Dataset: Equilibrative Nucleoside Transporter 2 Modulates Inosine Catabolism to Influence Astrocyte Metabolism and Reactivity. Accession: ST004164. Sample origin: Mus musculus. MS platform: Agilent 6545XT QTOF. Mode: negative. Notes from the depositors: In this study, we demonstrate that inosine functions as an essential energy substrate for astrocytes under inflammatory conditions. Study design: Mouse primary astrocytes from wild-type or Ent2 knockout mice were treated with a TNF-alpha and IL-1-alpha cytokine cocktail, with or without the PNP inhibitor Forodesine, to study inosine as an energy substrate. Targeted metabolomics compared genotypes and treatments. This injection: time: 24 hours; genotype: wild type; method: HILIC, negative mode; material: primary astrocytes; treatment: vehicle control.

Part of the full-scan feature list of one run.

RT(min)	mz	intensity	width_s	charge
11.62	423.1	4.1e2	2	-
11.63	463.4	4.5e2	13	-
11.64	484.1	8.3e2	71	-
11.65	490.1	4.4e2	47	-
11.65	259.6	1.6e3	79	-
11.65	455.8	4.9e2	51	-
11.66	435.1	3.2e3	98	-
11.66	467.1	7.4e2	16	-
11.66	617.1	5.7e2	57	-
11.66	544.8	5.6e2	85	-
11.67	234.0	9.2e2	4	-
11.68	260.1	6.1e2	66	-
11.68	477.4	5.7e2	90	-
11.69	608.1	5.0e2	120	-
11.70	623.4	3.9e2	16	-
11.70	329.1	3.8e2	18	-
11.70	281.5	5.5e2	68	-
11.71	79.0	4.7e2	19	-
11.71	312.0	3.8e2	7	-
11.72	307.6	4.6e2	8	-
11.75	463.4	4.8e2	24	-
11.75	312.1	4.5e2	6	-
11.75	404.1	3.9e2	14	-
11.76	467.1	7.8e2	30	-
11.77	462.7	5.4e2	17	1
11.77	347.1	4.4e2	25	-
11.78	234.0	1.1e3	10	-
11.78	451.6	4.9e2	51	-
11.79	463.0	7.0e2	5	-
11.79	120.0	6.5e2	3	-
11.79	381.7	3.9e2	5	-
11.80	436.1	8.3e2	57	-
11.82	483.7	1.2e3	84	-
11.83	477.7	1.1e3	68	-
11.83	474.7	4.0e2	18	-
11.85	120.0	6.2e2	21	-
11.85	489.1	6.2e2	38	-
11.87	445.0	4.8e2	8	-
11.89	483.1	5.2e2	68	-
11.90	475.1	4.1e2	19	-
11.90	467.4	5.5e2	24	-
11.91	478.1	7.8e2	82	-
11.95	463.1	7.5e2	9	-
11.97	347.1	3.8e2	15	-
11.98	617.4	4.2e2	46	-
11.99	463.0	6.8e2	3	-
12.01	456.3	4.2e2	5	-
12.04	478.4	4.3e2	79	-
12.06	467.3	4.5e2	26	-
12.09	451.9	4.0e2	10	-
12.12	456.2	4.3e2	6	-
12.15	100.9	5.9e3	60	-
12.15	617.4	4.4e2	16	-
12.22	463.1	7.2e2	9	-
12.22	85.0	4.9e2	30	-
12.25	120.0	3.8e2	31	-
12.28	83.0	1.3e3	50	-
12.29	98.9	2.2e4	60	-
12.32	463.0	6.8e2	3	-
12.38	146.0	1.3e4	266	-
12.39	462.8	4.9e2	17	-
12.44	463.1	5.1e2	14	-
12.44	80.9	3.8e2	20	-
12.49	147.0	1.1e3	117	-
12.67	463.0	4.1e2	5	-
12.69	190.0	6.5e3	120	-
12.69	234.0	1.9e3	93	-
12.77	463.0	4.2e2	10	-
12.78	66.0	1.1e3	59	-
12.84	80.9	4.4e2	70	-
12.96	99.0	4.4e2	110	-
13.24	78.9	4.3e2	47	-
13.31	73.0	4.1e2	24	-
13.53	147.0	6.9e2	20	-
13.84	73.0	4.5e2	119	-
14.05	147.0	3.9e2	4	-
14.64	157.0	3.9e2	74	-
15.55	234.0	3.9e2	14	-
15.69	69.0	3.8e2	5	-
